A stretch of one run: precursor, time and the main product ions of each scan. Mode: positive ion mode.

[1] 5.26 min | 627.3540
strong (>30%): 180.1060 377.1797 502.2688
medium (5-30%): 108.0836 126.0935 168.1043 181.1097 302.1711 305.1983 343.1788 359.1693 363.1674 378.1870 466.2446 467.2518 468.2635 469.2597 484.2521 485.2612 503.2703 592.3379 609.3438

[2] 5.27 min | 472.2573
strong (>30%): 180.1068
medium (5-30%): 124.0789 168.0692 181.1094 303.1786 347.1692
weak (<5%): 304.1807 345.1904 348.1728 470.2787

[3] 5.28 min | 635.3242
strong (>30%): 510.2366
medium (5-30%): 180.1050 343.1380 344.1414 344.1784 345.1797 511.2385 512.2485 635.3206
weak (<5%): 166.0897 171.1156 194.1215 203.1376 255.1296 330.1333 345.1538 359.1390 450.2160 469.2652 492.2273 493.2291 513.2418

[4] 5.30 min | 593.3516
strong (>30%): 343.1757 344.1837 345.1893 468.2637 593.3527
medium (5-30%): 346.1926 469.2698 470.2767 591.3356
weak (<5%): 166.0900 180.1068 271.1524 285.1673 466.2481 471.2806

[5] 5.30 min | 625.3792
strong (>30%): 344.1835 468.2643 469.2681 593.3524
medium (5-30%): 301.1631 329.1594 343.1757 345.1875 470.2705 594.3549 595.3586
weak (<5%): 180.1063 289.1637 302.1669 466.2460 467.2534 500.2884 625.3791

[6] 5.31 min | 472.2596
strong (>30%): 168.1065 180.1071
medium (5-30%): 108.0848 124.0793 139.0435 150.0955 168.0698 169.1089 181.1099 275.1831 293.1939 303.1782 345.1898 347.1692
weak (<5%): 166.0916 181.0555 233.1705 294.1957 304.1836 346.1442 348.1706

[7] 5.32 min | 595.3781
strong (>30%): 343.1789 344.1877 345.1955 346.1972 470.2874 471.2877 593.3576 595.3759
medium (5-30%): 126.0959 166.0922 180.1077 468.2667 469.2736 472.2892
weak (<5%): 271.1535 285.1696 303.1808 327.1815 347.1984 470.9969

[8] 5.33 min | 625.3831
strong (>30%): 344.1853 468.2670 469.2710 593.3557
medium (5-30%): 180.1080 301.1660 329.1606 343.1776 345.1884 470.2721 594.3585 595.3615
weak (<5%): 289.1652 302.1685 330.1653 466.2525 467.2574 500.2920 625.3849

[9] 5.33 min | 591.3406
strong (>30%): 343.1794 344.1882 345.1950 470.2863
medium (5-30%): 166.0923 468.2669 469.2741
weak (<5%): 126.0964 180.1084 271.1540 285.1700 303.1818 346.1939 471.2858

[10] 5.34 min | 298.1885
strong (>30%): 126.0963 166.0916 180.1083 211.1294 212.1367 213.1445 225.1470 272.1598 285.1688 286.1729
medium (5-30%): 124.0804 136.0802 152.0752 160.0805 178.0912 198.1213 226.1512 227.1594 269.1400 270.1451 271.1517 273.1652

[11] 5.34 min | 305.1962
strong (>30%): 180.1073
medium (5-30%): 80.0899 95.0910 105.0060 106.0074 106.0668 108.0825 110.0992 120.0838 120.9683 123.0035 129.0820 136.1118 138.0947 162.0928 164.1116 168.1107 177.0219 181.1096 199.0992 200.1456 245.1761

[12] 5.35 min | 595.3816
strong (>30%): 345.1971 346.1984 470.2891 471.2889 595.3772
medium (5-30%): 126.0960 166.0925 180.1082 303.1809 343.1778 344.1857 345.8081 347.1995 471.0018 472.2896 593.3558
weak (<5%): 167.0952 178.0924 285.1698 327.1818 468.2671 469.2735

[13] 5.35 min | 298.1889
strong (>30%): 126.0959 166.0918 178.0917 180.1085 212.1381 213.1460 225.1471 271.1535 285.1704 286.1728
medium (5-30%): 108.0840 124.0800 148.0806 152.0758 160.0807 167.0947 198.1215 211.1303 226.1521 227.1603 270.1453 272.1616

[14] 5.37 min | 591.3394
strong (>30%): 345.1967 470.2878
medium (5-30%): 166.0926 343.1781 344.1864
weak (<5%): 126.0962 180.1088 285.1703 303.1818 327.1820 468.2663 469.2737 470.9975 471.2876

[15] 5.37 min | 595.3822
strong (>30%): 345.1971 346.1984 470.2888 471.2890 595.3773
medium (5-30%): 126.0962 166.0926 180.1082 303.1812 344.1855 347.1994 471.0007 472.2894
weak (<5%): 178.0929 285.1701 327.1819 343.1777 345.8083 593.3552

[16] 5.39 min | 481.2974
strong (>30%): 145.1059 159.1221 171.1219 173.1384 187.1544 227.1509 233.1614 243.1470 303.1693 309.1962 315.2434 323.2115 325.2275 327.2068 339.2444 351.2091 369.2195 375.2661 385.2502
medium (5-30%): 161.1378 297.2314 367.2396

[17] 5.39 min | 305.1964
strong (>30%): 180.1083
medium (5-30%): 95.0901 120.0845 121.0931 122.0661 124.0796 133.1157 138.0946 138.1147 149.1375 150.0639 162.0732 162.0966 166.0914 169.0501 177.0979 181.1096 182.1203 211.1102 232.1673 271.0383 303.0560

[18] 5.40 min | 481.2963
strong (>30%): 145.1055 157.1060 159.1217 161.1370 171.1223 173.1379 187.1540 197.1385 227.1496 233.1607 243.1455 309.1949 315.2424 323.2111 327.2060 339.2422 345.2177 351.2077 367.2384 369.2178 375.2657 385.2499

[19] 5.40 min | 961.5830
strong (>30%): 315.2422 369.2183 375.2656 387.2301 403.2611 445.2743 481.2959
medium (5-30%): 316.2451 327.2062 339.2424 345.2172 351.2066 357.2534 367.2397 376.2692 385.2501 405.2410 409.2494 427.2617 446.2758 463.2833 482.2996

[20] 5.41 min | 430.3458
strong (>30%): 430.3465
medium (5-30%): 128.0751 140.1132 161.1381 168.1063 273.2259
weak (<5%): 100.0754 109.1032 133.0776 135.0824 137.0284 137.0649 156.1054 159.1216 175.1181 180.1050 183.1281 188.1016 193.0988 255.2188 260.1294 393.1566

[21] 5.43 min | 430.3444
strong (>30%): 430.3423
medium (5-30%): 108.0802 128.0742 135.0894 137.0286 145.1029 161.1374 167.0776 167.0989 168.1062 180.0573 180.1079 201.1740 228.1081 235.1020 273.2254 278.0859 288.1342 290.1121 303.1799 314.1481 414.3507

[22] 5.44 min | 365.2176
strong (>30%): 180.1066 240.1301
medium (5-30%): 134.1010 136.1149 162.0952 178.0856 181.1093 222.1184 287.1844 305.1894
weak (<5%): 108.0852 126.0961 135.1056 138.0942 150.0949 168.1060 175.0902 193.0927 194.1260 241.1332 306.1955 349.1297

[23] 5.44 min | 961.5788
strong (>30%): 180.1069 315.2409 375.2639 445.2731 481.2948
medium (5-30%): 126.0954 305.1981 309.1938 316.2413 339.2458 341.2229 345.2137 351.2057 367.2320 369.2160 376.2646 385.2508 386.2568 387.2278 409.2461 427.2604 463.2852

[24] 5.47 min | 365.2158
strong (>30%): 180.1062 240.1288
medium (5-30%): 126.0940 134.0981 148.0748 149.1021 162.0944 163.1023 181.1102 195.1195 205.1265 211.1522 220.0991 222.1168 238.1094 258.1942 259.2019 276.1748 305.1919 309.0840 347.1627 365.2127

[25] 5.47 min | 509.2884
strong (>30%): 180.1057
medium (5-30%): 130.0914 133.0667 144.0846 145.0869 154.0923 166.0897 168.1045 171.1011 181.1113 201.1715 202.0714 217.1016 245.1766 257.1377 278.1206 289.1735 293.1931 299.2561 303.1735 304.1735 388.1852

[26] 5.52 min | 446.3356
strong (>30%): 428.3256 430.3421
medium (5-30%): 128.0742 142.0900 156.1050 160.0998 161.1348 168.1048 180.1070 255.2178 271.2133 273.2278 324.1496 429.3297 431.3436
weak (<5%): 100.0776 107.0862 133.1036 145.1044 161.0999 181.1099 192.1030

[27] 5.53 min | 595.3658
strong (>30%): 345.1902 470.2782 595.3647
medium (5-30%): 166.0900 344.1808 346.1923 471.2793
weak (<5%): 126.0943 180.1056 343.1724 472.2809 593.3453

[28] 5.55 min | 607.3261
strong (>30%): 180.1056 303.1735 358.1825 482.2366
medium (5-30%): 126.0964 164.0745 166.0889 168.1074 181.1079 257.1655 271.1544 301.1601 302.1656 315.1413 315.1819 316.1447 359.1889 420.2388 464.2346 466.2337 481.2502 484.2388

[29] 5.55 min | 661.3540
strong (>30%): 166.0875 180.1054 181.1045 192.1032 206.0867 212.0980 299.1476 303.1765 309.1854 324.1172 416.2158 500.2495 519.2533
medium (5-30%): 164.0730 168.1040 229.1575 236.0912 289.1611 291.1771 309.1470 458.2324 642.8286

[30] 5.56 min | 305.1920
strong (>30%): 180.1050
medium (5-30%): 95.0895 120.0843 121.0905 122.0995 124.0781 126.0957 134.0994 138.0948 143.0881 157.1038 159.1207 162.0934 164.1108 181.1085 182.1226 199.1486 206.1112 227.1470 239.1815 245.1664 257.1950

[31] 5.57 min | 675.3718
strong (>30%): 180.1049 228.0893 324.1131 431.1824 500.2517 518.2578
medium (5-30%): 126.0924 168.1050 273.1645 275.1785 278.1606 305.1890 306.0989 342.1285 347.1340 357.1819 405.2096 416.2326 482.2401 516.2452 519.2711 532.2783

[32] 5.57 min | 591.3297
strong (>30%): 299.1819 345.1887 470.2759
medium (5-30%): 300.1853 343.1723 344.1797 591.3298
weak (<5%): 126.0940 166.0893 180.1055 303.1749 423.2581 466.2427 467.2491 468.2584 469.2667

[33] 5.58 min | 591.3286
strong (>30%): 299.1812 345.1881 470.2748
medium (5-30%): 300.1843 344.1791 591.3290
weak (<5%): 126.0935 166.0893 180.1043 343.1711 422.2509 423.2570 466.2420 467.2478 468.2552 469.2635

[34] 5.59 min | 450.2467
strong (>30%): 325.1606 430.3392
medium (5-30%): 128.0732 310.1357 326.1624 327.1408 431.3417 450.2482
weak (<5%): 126.0942 161.1366 180.1039 250.1139 251.1205 265.1365 307.1499 432.3451

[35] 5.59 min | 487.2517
strong (>30%): 153.0565 168.1043 180.1038 195.0678
medium (5-30%): 108.0819 125.0619 126.0927 148.0788 150.0927 154.0600 168.0696 169.1086 178.0534 187.1499 196.0714 201.1257 271.1592 275.1775 293.1899 330.0994 360.1492 472.3560

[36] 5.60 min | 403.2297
strong (>30%): 126.0948 166.0891 168.1034 180.1039 259.1248 278.1426 386.2120
medium (5-30%): 134.1000 160.0777 169.1079 173.1011 175.1259 181.1069 218.1225 258.1176 260.1286 276.1298 325.1952 341.1925 343.2047 387.2171 388.2326

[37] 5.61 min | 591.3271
strong (>30%): 299.1798 345.1868 470.2729
medium (5-30%): 166.0884 180.1036 300.1834 344.1776
weak (<5%): 126.0929 255.1882 301.1874 303.1744 343.1704 423.2556 467.2467 468.2554 591.3246

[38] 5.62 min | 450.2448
strong (>30%): 325.1596 430.3385
medium (5-30%): 110.0727 128.0726 156.0775 161.1318 180.1022 251.1219 255.2140 273.2269 310.1358 326.1628 327.1396 406.3109 429.3252 431.3406 450.2472
weak (<5%): 126.0951 164.0731 250.1127 324.1493 432.3395

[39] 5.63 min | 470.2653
strong (>30%): 345.1497
medium (5-30%): 168.1031 180.1044 346.1532
weak (<5%): 166.0892 284.1299 293.1928 299.1364 309.1250 317.1548 327.1389 347.1609

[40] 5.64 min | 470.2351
strong (>30%): 180.1043 345.1482
medium (5-30%): 168.1036 346.1523
weak (<5%): 120.0814 126.0958 136.0750 138.0565 150.0947 159.1157 162.0896 164.0735 166.0847 273.1273 275.1743 287.1401 293.1917 299.1418 327.1367 344.1743 347.1566 348.1479

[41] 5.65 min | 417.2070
strong (>30%): 232.0984 292.1204
medium (5-30%): 126.0916 133.0891 166.0863 168.1051 180.1026 186.0948 193.1104 204.1031 218.0843 219.0858 220.0966 231.1508 233.1056 250.1101 252.1272 274.1142 293.1245 294.1388 295.1451 417.2117

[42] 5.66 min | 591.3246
strong (>30%): 299.1780 345.1849 470.2711
medium (5-30%): 166.0881 180.1046 255.1876 300.1836 343.1699 344.1762 468.2526
weak (<5%): 126.0922 285.1606 303.1749 423.2554 452.1720 466.2404 467.2488 468.1710 469.2619 591.3222

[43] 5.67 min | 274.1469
strong (>30%): 115.0554 161.0633 189.0564
medium (5-30%): 105.0719 116.0608 123.0469 131.0865 133.0666 137.0597 143.0514 145.0980 147.0482 148.0529 151.1013 152.1084 171.0457 184.0870 187.1148 190.0557 200.0788 251.1756 274.1489

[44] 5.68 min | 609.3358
strong (>30%): 180.1040 303.1734 317.1522
medium (5-30%): 124.0771 181.1054 182.0823 299.1764 301.1545 304.1759 315.1369 318.1540 484.2536
weak (<5%): 166.0865 168.1015 182.1106 300.1864 316.1243 347.1623 470.2724 482.1580 482.2335 607.3131

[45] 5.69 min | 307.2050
strong (>30%): 122.0982 182.1194
medium (5-30%): 108.0821 123.1024 126.0930 136.1138 164.1090 180.1037 183.1222 247.1833
weak (<5%): 105.0712 109.0888 119.0871 120.0819 121.0907 165.0938 165.1133 181.1074 248.1860

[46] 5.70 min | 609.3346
strong (>30%): 180.1036 182.1192 307.2052
medium (5-30%): 122.0976 164.1091 181.1077 247.1826 289.1944 301.1562 303.1729 305.1892 317.1537 318.1559
weak (<5%): 126.0923 166.0881 299.1780 304.1783 315.1365 344.1778 468.2523 482.2303 484.2473

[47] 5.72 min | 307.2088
strong (>30%): 122.0993 182.1210
medium (5-30%): 123.1025 126.0933 164.1093 183.1235 247.1838
weak (<5%): 105.0717 107.0746 108.0828 109.0906 110.0977 119.0874 136.1138 165.0947 248.1867

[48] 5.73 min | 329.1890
strong (>30%): 329.1875
medium (5-30%): 122.0990 148.0748 182.1196 220.0681 238.0768 239.0767
weak (<5%): 126.0942 164.0381 165.1019 166.0600 168.1060 183.1226 192.0718 204.0988 218.1097 221.0679 228.0535 242.0720 256.0865 271.1532 309.1673

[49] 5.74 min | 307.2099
strong (>30%): 122.0995 182.1211
medium (5-30%): 123.1024 126.0933 136.1137 164.1093 183.1232 247.1839
weak (<5%): 105.0720 107.0744 108.0826 109.0901 119.0871 165.0939 248.1873

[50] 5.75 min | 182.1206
strong (>30%): 107.0771 122.0992
medium (5-30%): 69.9235 85.1115 97.9730 106.0662 108.0820 110.0918 114.9542 120.0801 121.0910 123.1042 123.1353 136.1146 140.1114 164.0851 164.1107 165.0931 174.0668 180.1050 182.1200
weak (<5%): 180.0726

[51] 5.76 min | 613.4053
strong (>30%): 182.1203 307.2065
medium (5-30%): 122.0981 164.1090 180.1045 183.1231 247.1834 289.1945 308.2088
weak (<5%): 126.0930 248.1858

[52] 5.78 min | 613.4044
strong (>30%): 180.1038 182.1199 307.2054
medium (5-30%): 122.0974 164.1093 181.1065 183.1221 247.1826 308.2076
weak (<5%): 126.0928 168.1036 248.1885 289.1931 303.1755 304.1779 305.1879 309.2093 318.1505 319.1678 329.1836 468.2536 486.2666

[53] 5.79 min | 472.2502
strong (>30%): 180.1044 287.1414 347.1641 472.2488
medium (5-30%): 126.0924 166.0873 168.1026 181.1051 241.1384 269.1318 270.1186 288.1469 301.1585 302.1438 315.1697 329.1533 330.1386 331.1460 345.1445 348.1654 412.2269 413.2367

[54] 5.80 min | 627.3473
strong (>30%): 180.1039 377.1758 378.1770 502.2596
medium (5-30%): 168.1037 194.1185 303.1728 329.1865 335.1640 355.2648 359.1593 466.2375 467.2464 468.2528 469.2554 484.2504 485.2487 503.2652 591.3223 593.3397 610.3372 627.3472

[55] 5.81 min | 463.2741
strong (>30%): 180.1035
medium (5-30%): 130.0692 133.0669 136.0773 148.1177 150.0949 161.0663 166.0863 168.0670 168.1040 169.0783 174.0602 205.1385 213.1681 253.1926 266.0995 269.1562 275.1766 276.1076 296.1746 336.1429 448.2858

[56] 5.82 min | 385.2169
strong (>30%): 260.1305
medium (5-30%): 126.0930 133.1027 145.1051 158.0990 159.1032 176.0726 180.1025 198.1069 201.1158 203.1179 209.1329 213.1664 218.1171 261.1322 286.1917 366.2758
weak (<5%): 150.0924 157.0990 159.1131 199.1125 242.1176

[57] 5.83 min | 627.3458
strong (>30%): 180.1026 303.1721 377.1754 468.2539 502.2609
medium (5-30%): 126.0921 166.0876 168.1033 184.0981 194.1197 299.1395 301.1555 305.1920 335.1631 344.1742 359.1642 378.1793 466.2396 467.2403 484.2471 503.2591 593.3386

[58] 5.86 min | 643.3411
strong (>30%): 180.1037 210.1145 303.1730 500.2451
medium (5-30%): 126.0914 146.0604 168.1013 182.1193 291.1253 293.1881 299.1421 304.1704 329.1843 330.1932 331.1565 395.1845 482.2399 502.2566 518.2556 519.2605 520.2679 643.3419

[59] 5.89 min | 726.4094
strong (>30%): 169.1336 180.1021 197.1289 227.1036 249.1286 296.1980 326.1754 395.2710 475.2261 583.3251
medium (5-30%): 120.0823 150.0594 199.1084 228.1089 242.1498 293.1838 295.1900 342.1858 419.2017 455.2697 472.2983 584.3359

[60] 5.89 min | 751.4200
strong (>30%): 180.1037
medium (5-30%): 126.0919 168.1024 181.1080 182.1178 275.1769 288.1339 293.1863 305.1442 305.1908 331.1678 360.1754 427.1087 428.3324 430.3380 439.1902 443.1616 447.2368 448.2399 453.2373 456.2586 519.2115

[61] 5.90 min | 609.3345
strong (>30%): 180.1035 303.1732
medium (5-30%): 124.0769 181.1065 304.1764
weak (<5%): 164.0724 182.0821 287.1425 317.1518 484.2480 485.2556

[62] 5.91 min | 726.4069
strong (>30%): 126.0945 168.1004 180.1034 227.1036 293.1849 296.1988
medium (5-30%): 169.1347 181.1047 197.1296 199.1073 249.1304 301.1583 326.1798 343.1696 345.1858 372.1205 391.2097 408.1911 419.1897 419.2415 420.2283 475.2295

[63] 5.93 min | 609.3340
strong (>30%): 180.1029 303.1721
medium (5-30%): 124.0768 181.1060 304.1753
weak (<5%): 182.0815 287.1386 305.1831 317.1533 361.1776 482.2386 484.2483

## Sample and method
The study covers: Homo sapiens, Rattus norvegicus
Mass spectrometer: maXis
Preparation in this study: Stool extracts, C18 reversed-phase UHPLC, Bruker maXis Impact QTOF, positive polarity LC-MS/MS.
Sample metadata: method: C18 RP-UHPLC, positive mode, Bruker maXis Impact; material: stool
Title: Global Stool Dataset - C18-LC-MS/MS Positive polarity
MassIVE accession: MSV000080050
